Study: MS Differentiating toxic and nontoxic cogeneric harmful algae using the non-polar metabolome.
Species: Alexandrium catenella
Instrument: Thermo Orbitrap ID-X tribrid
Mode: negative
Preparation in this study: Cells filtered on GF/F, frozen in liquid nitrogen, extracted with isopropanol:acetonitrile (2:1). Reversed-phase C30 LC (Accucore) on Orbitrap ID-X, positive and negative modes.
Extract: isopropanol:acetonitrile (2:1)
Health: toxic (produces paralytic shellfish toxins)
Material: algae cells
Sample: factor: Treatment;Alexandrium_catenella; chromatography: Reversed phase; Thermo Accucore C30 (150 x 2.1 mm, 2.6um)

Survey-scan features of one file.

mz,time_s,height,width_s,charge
257.052,572,1.8e5,8,-
231.932,574,8.0e4,19,-
599.013,577,8.6e4,32,-
615.045,578,9.5e4,40,-
597.017,579,9.0e4,134,-
597.054,579,7.8e4,45,-
331.002,579,7.8e4,6,-
368.999,579,1.1e5,16,-
551.037,580,1.4e5,8,-
431.012,581,1.0e5,23,-
1666.962,581,8.7e4,9,-
537.018,581,1.2e5,159,-
665.042,581,9.9e4,34,-
401.005,581,9.3e4,54,-
415.001,581,8.9e4,46,-
637.010,581,8.1e4,173,-
356.998,581,7.9e4,6,-
473.005,582,1.2e5,110,-
563.032,582,8.0e4,69,-
757.049,582,8.0e4,3,-
351.008,584,8.4e4,9,-
711.027,587,7.8e4,92,-
483.009,587,1.1e5,119,-
645.035,587,7.8e4,69,-
383.014,587,7.8e4,3,-
593.082,588,2.2e5,41,1
555.007,588,9.8e4,41,-
647.052,588,8.5e4,112,-
551.037,588,1.2e5,7,-
351.008,588,9.4e4,9,-
697.048,588,8.1e4,99,-
523.002,589,8.4e4,106,-
565.011,589,9.7e4,132,-
238.995,589,8.4e4,30,-
679.057,590,8.5e4,68,-
651.026,590,8.4e4,142,-
336.993,591,8.2e4,9,-
192.989,591,1.5e5,156,-
601.029,591,1.2e5,160,-
499.021,591,8.3e4,29,-
173.435,591,8.0e4,36,-
531.027,592,8.8e4,105,-
533.006,592,7.7e4,102,-
350.988,594,8.7e4,70,-
218.989,595,1.1e5,67,-
413.005,595,8.8e4,22,-
641.024,595,8.0e4,45,-
435.007,596,9.2e4,26,-
332.998,601,1.1e5,137,-
339.008,602,8.0e4,17,-
351.008,604,8.2e4,5,-
173.435,607,8.8e4,14,-
695.032,616,8.0e4,117,-
351.008,625,8.8e4,4,-
661.068,626,8.3e4,73,-
643.059,628,1.0e5,63,-
432.865,632,1.0e5,65,-
629.043,634,8.3e4,11,-
315.007,634,8.0e4,21,-
657.075,637,1.0e5,73,-
331.002,641,8.2e4,14,-
595.082,651,9.4e4,34,-
704.815,653,1.5e5,89,-
611.095,657,1.0e5,28,-
673.087,658,8.7e4,68,-
570.837,660,9.4e4,75,-
500.853,663,1.2e5,102,-
623.113,664,1.2e5,65,-
631.040,664,1.0e5,70,-
840.790,665,1.2e5,79,-
646.856,666,4.0e5,92,-
173.435,667,9.3e4,13,-
852.816,667,7.8e4,23,-
512.879,668,1.3e5,82,-
442.894,669,3.0e5,108,-
173.435,670,8.6e4,5,-
706.812,672,1.1e5,84,-
976.765,677,7.7e4,8,-
578.868,678,3.9e5,96,-
645.056,678,1.3e5,96,-
173.435,678,8.8e4,14,-
306.919,680,1.7e5,106,-
625.110,681,9.8e4,78,-
444.891,683,1.2e5,24,-
638.824,683,9.8e4,89,-
908.778,684,9.6e4,66,-
637.129,684,7.7e4,65,-
376.903,685,7.7e4,49,-
238.932,686,1.1e5,75,-
173.436,687,8.2e4,8,-
659.071,691,1.1e5,74,-
568.839,692,1.3e5,93,-
648.853,692,1.3e5,73,-
784.828,693,1.1e5,57,-
580.865,694,1.6e5,86,-
636.827,694,1.5e5,85,-
714.844,695,3.4e5,89,1
510.882,696,3.4e5,101,-
782.831,696,3.3e5,83,-
374.906,696,2.1e5,110,-
